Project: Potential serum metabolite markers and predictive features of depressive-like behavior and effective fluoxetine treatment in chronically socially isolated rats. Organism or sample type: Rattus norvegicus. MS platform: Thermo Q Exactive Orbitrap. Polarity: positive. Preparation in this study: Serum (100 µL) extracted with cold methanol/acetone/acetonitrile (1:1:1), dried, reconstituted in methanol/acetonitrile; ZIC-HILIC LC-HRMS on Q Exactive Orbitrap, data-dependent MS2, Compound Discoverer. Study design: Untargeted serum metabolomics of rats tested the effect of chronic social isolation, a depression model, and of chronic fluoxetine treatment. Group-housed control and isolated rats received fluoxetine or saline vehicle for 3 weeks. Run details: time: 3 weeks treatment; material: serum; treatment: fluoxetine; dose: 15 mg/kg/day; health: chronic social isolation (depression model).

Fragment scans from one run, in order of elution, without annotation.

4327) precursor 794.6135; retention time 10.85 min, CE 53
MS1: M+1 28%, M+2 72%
563.569;8
542.734;41
458.770;16
397.162;7
290.847;9
171.068;10
156.052;8
122.925;100
96.049;7

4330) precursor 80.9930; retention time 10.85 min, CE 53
58.576;4
54.034;100
53.998;15
50.463;3

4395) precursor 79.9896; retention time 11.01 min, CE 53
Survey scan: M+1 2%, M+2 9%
73.883;98
62.881;100

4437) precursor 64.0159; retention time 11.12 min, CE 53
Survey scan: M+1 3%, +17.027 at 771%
64.019;100
56.774;65
55.768;66
51.469;71

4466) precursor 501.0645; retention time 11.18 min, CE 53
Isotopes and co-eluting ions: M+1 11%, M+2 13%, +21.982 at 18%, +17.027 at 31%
376.052;15
251.038;14
194.884;3
126.022;100
121.012;3
108.012;23

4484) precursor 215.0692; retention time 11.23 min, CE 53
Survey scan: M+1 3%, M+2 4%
91.952;27
90.055;98
72.081;100
71.066;30

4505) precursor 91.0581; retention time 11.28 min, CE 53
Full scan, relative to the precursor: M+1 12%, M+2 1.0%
91.059;100
88.556;19
70.892;21
67.498;18
63.586;18
54.357;16
53.837;17
51.919;20

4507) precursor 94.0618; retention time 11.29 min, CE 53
94.062;100
54.034;92

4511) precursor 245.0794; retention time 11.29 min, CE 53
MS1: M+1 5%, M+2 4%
163.923;89
120.066;100
110.062;80
91.952;90
85.955;96
74.060;78
56.050;82

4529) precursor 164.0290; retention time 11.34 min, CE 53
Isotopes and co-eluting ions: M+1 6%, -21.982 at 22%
164.030;33
139.838;2
123.085;3
120.004;43
77.038;2
66.929;2
62.982;100

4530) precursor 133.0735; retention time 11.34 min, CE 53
116.054;2
115.070;4
115.063;1
91.059;100
90.055;62
88.083;2
88.059;5
87.100;1
87.064;1
87.055;3
72.056;1
70.048;1

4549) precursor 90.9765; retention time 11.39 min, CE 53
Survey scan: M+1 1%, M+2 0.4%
72.722;21
62.982;100
59.557;21
59.311;23

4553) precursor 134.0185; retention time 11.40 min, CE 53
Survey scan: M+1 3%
134.019;14
92.059;100
91.951;8
91.059;14

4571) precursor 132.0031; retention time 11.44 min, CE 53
115.051;1
114.067;3
90.977;1
90.055;100
87.079;2
87.056;5
72.056;1

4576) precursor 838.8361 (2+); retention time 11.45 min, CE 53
1178.778;5
1110.787;5
1042.808;4
906.833;4
838.841;27
770.853;33
702.866;100
634.878;19
566.890;36
498.903;8
430.914;16
362.927;6
226.952;55
158.965;78

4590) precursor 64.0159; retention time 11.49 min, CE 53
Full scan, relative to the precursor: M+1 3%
62.426;100
57.007;92
50.341;90

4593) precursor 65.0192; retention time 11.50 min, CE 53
50.655;100

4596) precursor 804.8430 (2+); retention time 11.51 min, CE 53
1246.762;18
1178.777;14
1110.788;25
1042.806;24
974.814;17
906.829;25
838.842;22
770.854;22
702.863;25
634.877;14
430.915;23
362.927;18
226.952;100
158.965;74

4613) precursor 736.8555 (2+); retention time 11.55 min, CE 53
1110.792;15
1042.801;11
974.815;18
906.826;20
838.844;19
770.851;23
702.867;18
634.876;17
566.888;16
498.902;10
430.915;23
362.928;18
226.952;100
158.965;96

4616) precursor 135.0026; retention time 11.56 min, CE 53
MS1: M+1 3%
135.003;52
95.112;37
91.953;100
91.948;77

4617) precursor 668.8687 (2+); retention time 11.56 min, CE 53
974.804;9
906.816;13
838.836;25
770.851;25
702.864;36
665.477;6
634.871;15
566.889;20
534.715;6
498.901;18
430.916;32
362.926;24
226.952;97
158.965;100

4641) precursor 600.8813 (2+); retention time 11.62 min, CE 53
562.444;19
333.553;16
226.951;39
158.964;41
125.042;16
90.977;100

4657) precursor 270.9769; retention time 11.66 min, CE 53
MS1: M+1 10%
251.341;9
135.003;100
104.299;8
96.103;7
83.925;7
81.243;8
77.460;9

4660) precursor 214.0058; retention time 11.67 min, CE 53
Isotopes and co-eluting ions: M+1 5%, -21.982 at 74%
214.007;67
203.170;7
173.030;100
62.982;8

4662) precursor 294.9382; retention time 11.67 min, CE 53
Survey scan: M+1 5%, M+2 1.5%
270.278;48
214.007;100
207.081;51
91.953;94
91.947;100

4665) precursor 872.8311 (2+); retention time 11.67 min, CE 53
1382.748;15
1314.737;17
1246.777;21
1178.783;19
1110.790;22
1042.805;13
974.818;14
906.841;19
838.840;19
770.855;12
702.867;13
430.914;16
226.952;100
158.964;68

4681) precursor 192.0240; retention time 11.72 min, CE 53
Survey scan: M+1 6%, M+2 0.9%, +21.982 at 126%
192.025;100
174.998;32
174.014;34
151.049;37
108.906;13
62.982;46

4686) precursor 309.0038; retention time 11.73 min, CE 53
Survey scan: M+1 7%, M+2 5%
281.330;2
226.953;5
198.219;2
173.030;100
158.965;4
91.953;4
91.947;3
90.977;16
85.012;2
66.058;2

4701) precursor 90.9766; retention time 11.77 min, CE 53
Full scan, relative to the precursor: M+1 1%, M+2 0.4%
66.984;38
62.982;100
56.825;38
56.190;43

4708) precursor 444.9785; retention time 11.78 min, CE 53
419.853;6
376.943;37
309.005;41
308.954;6
298.289;6
247.307;5
240.968;49
226.952;13
173.030;94
158.963;6
152.978;5
104.993;55
91.954;6
90.977;100

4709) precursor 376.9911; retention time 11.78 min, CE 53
309.004;21
295.964;14
246.121;13
240.967;37
226.952;28
173.030;100
155.806;12
112.909;14
104.993;34
98.991;12
91.951;29
90.977;95

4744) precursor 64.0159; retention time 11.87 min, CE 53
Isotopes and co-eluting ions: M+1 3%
59.795;100
58.487;97
55.664;99

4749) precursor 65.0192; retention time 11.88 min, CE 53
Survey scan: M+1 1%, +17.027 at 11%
58.181;100
57.306;99

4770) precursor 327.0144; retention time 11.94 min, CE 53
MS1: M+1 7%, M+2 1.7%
327.014;1
281.010;2
259.029;3
191.041;100
173.030;11
62.982;5

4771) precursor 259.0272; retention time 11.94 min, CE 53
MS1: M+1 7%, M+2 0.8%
204.018;3
191.041;100
173.031;10
109.977;2
91.953;2
62.982;2

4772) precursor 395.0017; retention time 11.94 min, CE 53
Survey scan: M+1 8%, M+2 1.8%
327.015;36
281.009;2
259.028;5
216.153;1
191.041;100
183.881;1
173.031;9
145.079;1
91.953;3
91.947;2
69.093;1
62.982;5

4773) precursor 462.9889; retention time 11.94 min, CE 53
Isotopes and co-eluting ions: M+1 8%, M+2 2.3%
416.984;2
395.001;2
327.016;38
281.011;2
231.034;3
191.041;100
173.030;10
146.815;2
122.043;2
91.953;3
91.948;3
83.076;1
62.982;9
55.957;2

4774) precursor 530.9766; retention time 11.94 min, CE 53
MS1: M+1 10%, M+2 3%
530.978;4
484.973;4
462.990;10
416.985;2
395.004;13
327.015;19
231.033;4
214.008;1
213.024;4
191.041;100
173.031;9
103.866;1
91.952;2
62.982;5

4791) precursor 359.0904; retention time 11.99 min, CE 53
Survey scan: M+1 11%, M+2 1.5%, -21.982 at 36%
359.092;45
191.041;100
173.030;13
62.982;5

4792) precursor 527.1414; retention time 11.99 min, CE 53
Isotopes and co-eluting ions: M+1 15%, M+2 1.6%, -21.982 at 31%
527.144;51
359.092;4
231.033;1
213.023;1
191.041;100
173.030;9
62.982;5

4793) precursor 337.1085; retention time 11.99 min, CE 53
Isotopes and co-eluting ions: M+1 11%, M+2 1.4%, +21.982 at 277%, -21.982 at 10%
191.041;100
181.159;4
173.030;8
92.914;4
91.949;4

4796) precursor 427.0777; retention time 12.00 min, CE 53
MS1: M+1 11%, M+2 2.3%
427.081;23
381.074;11
359.092;27
191.041;100
173.030;11
126.162;1
62.982;7

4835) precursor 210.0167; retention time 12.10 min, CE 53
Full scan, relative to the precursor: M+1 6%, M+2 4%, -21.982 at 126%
210.018;55
169.059;79
152.032;55
151.049;63
146.019;100
117.988;45

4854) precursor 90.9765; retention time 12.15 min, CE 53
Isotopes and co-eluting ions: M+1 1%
73.973;85
65.704;81
65.700;88
62.363;79
56.808;100
53.993;82
52.489;80
50.927;66

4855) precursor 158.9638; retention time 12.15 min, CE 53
118.087;17
72.081;100
68.013;17
55.055;57

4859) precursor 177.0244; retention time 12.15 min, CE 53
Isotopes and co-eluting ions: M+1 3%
177.025;100
160.943;14
159.999;41
159.016;19
110.147;16
90.090;12
60.896;11
60.043;12

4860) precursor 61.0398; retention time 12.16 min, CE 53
61.040;100
55.310;1
53.434;1

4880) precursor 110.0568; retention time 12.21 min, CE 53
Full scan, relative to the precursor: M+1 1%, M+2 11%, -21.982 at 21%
110.059;5
106.049;1
92.047;14
82.066;2
67.042;2
63.049;100

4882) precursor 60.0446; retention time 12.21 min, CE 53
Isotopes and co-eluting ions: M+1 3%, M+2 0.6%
60.081;8
60.056;54
60.045;100

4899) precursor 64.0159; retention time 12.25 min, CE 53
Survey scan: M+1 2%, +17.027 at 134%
64.018;100
53.966;50
50.794;52

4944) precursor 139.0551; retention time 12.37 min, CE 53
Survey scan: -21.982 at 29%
92.111;46
92.047;49
77.028;100
74.969;17

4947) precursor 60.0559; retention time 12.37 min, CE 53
60.081;14
60.056;100

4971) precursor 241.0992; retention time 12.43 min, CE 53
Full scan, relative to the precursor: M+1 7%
241.100;36
223.090;17
204.147;12
182.064;19
128.016;100
127.013;96
120.893;12
116.058;17
110.856;12
79.907;12
69.023;11
52.897;8
51.920;8

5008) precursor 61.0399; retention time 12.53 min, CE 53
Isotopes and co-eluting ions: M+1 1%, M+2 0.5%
61.040;100
54.367;1

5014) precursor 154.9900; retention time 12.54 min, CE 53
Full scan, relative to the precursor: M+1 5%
134.080;93
114.092;100
71.988;82
54.913;98

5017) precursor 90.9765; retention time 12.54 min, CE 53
73.084;100
62.325;83
61.522;98
56.433;69
56.430;66

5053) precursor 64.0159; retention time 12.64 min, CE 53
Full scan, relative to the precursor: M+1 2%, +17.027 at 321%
64.019;100
59.772;46
55.392;39

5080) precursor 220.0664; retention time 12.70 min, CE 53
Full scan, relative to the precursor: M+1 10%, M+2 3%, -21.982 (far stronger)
220.069;96
212.999;45
163.032;62
149.016;63
128.062;100
125.015;47
115.054;49
91.934;51
88.112;42

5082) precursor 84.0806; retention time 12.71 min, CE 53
84.081;100
56.050;93

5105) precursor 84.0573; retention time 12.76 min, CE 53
59.000;12
56.050;100
50.944;12

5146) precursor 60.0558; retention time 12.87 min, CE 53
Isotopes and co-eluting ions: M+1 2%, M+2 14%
60.081;15
60.056;100

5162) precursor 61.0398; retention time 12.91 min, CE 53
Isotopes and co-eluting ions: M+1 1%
61.040;100
59.518;1

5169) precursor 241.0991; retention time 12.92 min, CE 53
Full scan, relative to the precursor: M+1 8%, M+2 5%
241.101;31
217.066;12
203.839;12
130.073;16
129.066;16
128.016;100
127.013;88
124.847;11

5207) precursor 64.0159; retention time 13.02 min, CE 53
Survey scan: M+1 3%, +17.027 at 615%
64.019;100
59.581;60
55.805;58
55.641;50
54.782;53

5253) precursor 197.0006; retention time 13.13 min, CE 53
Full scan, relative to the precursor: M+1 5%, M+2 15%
129.553;35
115.029;28
94.391;28
74.392;27
72.937;100
56.988;24

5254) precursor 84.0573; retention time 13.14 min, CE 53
74.097;18
58.083;13
56.050;100

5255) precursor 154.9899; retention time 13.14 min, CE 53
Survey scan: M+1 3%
114.170;80
103.849;91
100.051;89
92.108;81
80.345;100
70.529;83
66.772;81
62.420;84

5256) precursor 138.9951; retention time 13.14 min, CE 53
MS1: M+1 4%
92.111;100
83.676;65
80.290;63
76.437;72
74.139;62
66.204;85
60.924;65
50.528;67

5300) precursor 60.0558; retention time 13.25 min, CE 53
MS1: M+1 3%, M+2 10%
60.081;14
60.056;100

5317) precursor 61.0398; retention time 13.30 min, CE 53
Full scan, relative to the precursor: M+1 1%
61.084;2
61.040;100
60.030;1

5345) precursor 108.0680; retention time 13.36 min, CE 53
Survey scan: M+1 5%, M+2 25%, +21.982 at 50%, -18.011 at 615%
91.952;100
63.230;62
54.392;65

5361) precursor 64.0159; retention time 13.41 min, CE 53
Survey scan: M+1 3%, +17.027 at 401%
64.019;100
57.168;72

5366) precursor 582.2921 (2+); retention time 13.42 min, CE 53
951.942;10
668.365;9
582.288;23
528.764;11
194.600;8
171.077;10
152.625;8
137.290;9
133.044;8
129.103;20
116.653;9
91.949;17
86.097;45
84.081;100

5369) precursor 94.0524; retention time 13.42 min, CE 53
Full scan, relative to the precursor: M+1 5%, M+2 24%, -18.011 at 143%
72.412;96
66.767;93
66.413;88
55.957;79
54.034;100

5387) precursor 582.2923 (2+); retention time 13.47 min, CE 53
559.724;9
257.103;9
207.298;9
129.102;20
103.196;9
86.097;49
85.084;9
84.081;100
84.044;8

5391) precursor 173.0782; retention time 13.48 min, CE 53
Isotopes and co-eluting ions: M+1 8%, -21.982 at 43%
117.416;15
100.304;16
94.441;16
86.097;100
71.157;15
64.328;11
51.684;12

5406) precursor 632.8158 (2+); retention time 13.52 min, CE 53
1062.490;13
632.818;100
588.290;8
579.786;10
461.230;7
435.720;8
356.745;7
130.087;36
129.102;42
112.076;28
93.478;8
91.954;9
91.949;20
88.040;15

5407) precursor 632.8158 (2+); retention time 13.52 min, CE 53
959.230;19
632.815;78
471.654;24
412.701;21
226.118;22
217.773;22
183.512;20
175.108;19
152.134;18
130.087;93
129.103;100
120.760;20
112.076;63
88.039;48

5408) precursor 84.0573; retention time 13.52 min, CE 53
81.516;22
57.578;21
56.050;100

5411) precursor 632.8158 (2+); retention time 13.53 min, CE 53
913.882;60
634.325;61
554.932;49
547.240;49
269.255;49
214.674;44
204.810;49
203.313;47
182.835;48
130.087;95
129.102;100
112.076;64
91.628;46
87.823;45

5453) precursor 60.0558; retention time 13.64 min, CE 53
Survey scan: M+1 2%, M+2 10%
60.081;16
60.056;100

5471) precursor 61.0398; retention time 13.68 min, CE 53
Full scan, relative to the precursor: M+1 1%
61.040;100
55.021;1

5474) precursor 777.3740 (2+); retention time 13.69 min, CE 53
816.581;10
777.378;100
488.826;9
446.203;9
444.108;9
342.198;8
288.203;12
272.307;8
257.761;9
175.119;9
126.055;5
120.088;6
120.081;37
117.332;4

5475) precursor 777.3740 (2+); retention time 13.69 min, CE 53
1524.183;19
1018.804;17
904.767;18
777.374;100
379.677;15
328.475;12
288.203;18
206.671;10
193.249;11
175.119;20
167.373;11
159.077;15
120.081;52
113.071;9

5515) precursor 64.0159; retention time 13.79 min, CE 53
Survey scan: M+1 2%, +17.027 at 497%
57.771;100

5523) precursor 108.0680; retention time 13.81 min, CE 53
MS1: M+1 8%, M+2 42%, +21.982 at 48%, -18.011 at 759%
80.021;100
57.107;94

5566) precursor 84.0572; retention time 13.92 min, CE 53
76.011;21
56.050;100
55.055;20

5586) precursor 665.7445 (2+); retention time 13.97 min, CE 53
1052.432;12
795.303;22
794.301;65
609.907;11
537.198;53
335.100;12
299.822;10
280.092;22
266.815;11
221.019;100
202.951;10
160.791;10
104.107;72
91.952;36

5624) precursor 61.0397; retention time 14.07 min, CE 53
61.040;100
52.936;1

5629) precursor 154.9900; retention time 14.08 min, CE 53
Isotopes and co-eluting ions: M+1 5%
112.390;29
93.184;27
90.948;43
72.937;100
72.351;29
64.764;26
55.376;28

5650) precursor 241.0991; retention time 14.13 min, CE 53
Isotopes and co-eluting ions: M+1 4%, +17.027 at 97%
241.100;52
239.023;13
210.058;18
203.920;13
159.089;13
128.016;97
127.013;100
124.166;13
90.042;13
56.905;12
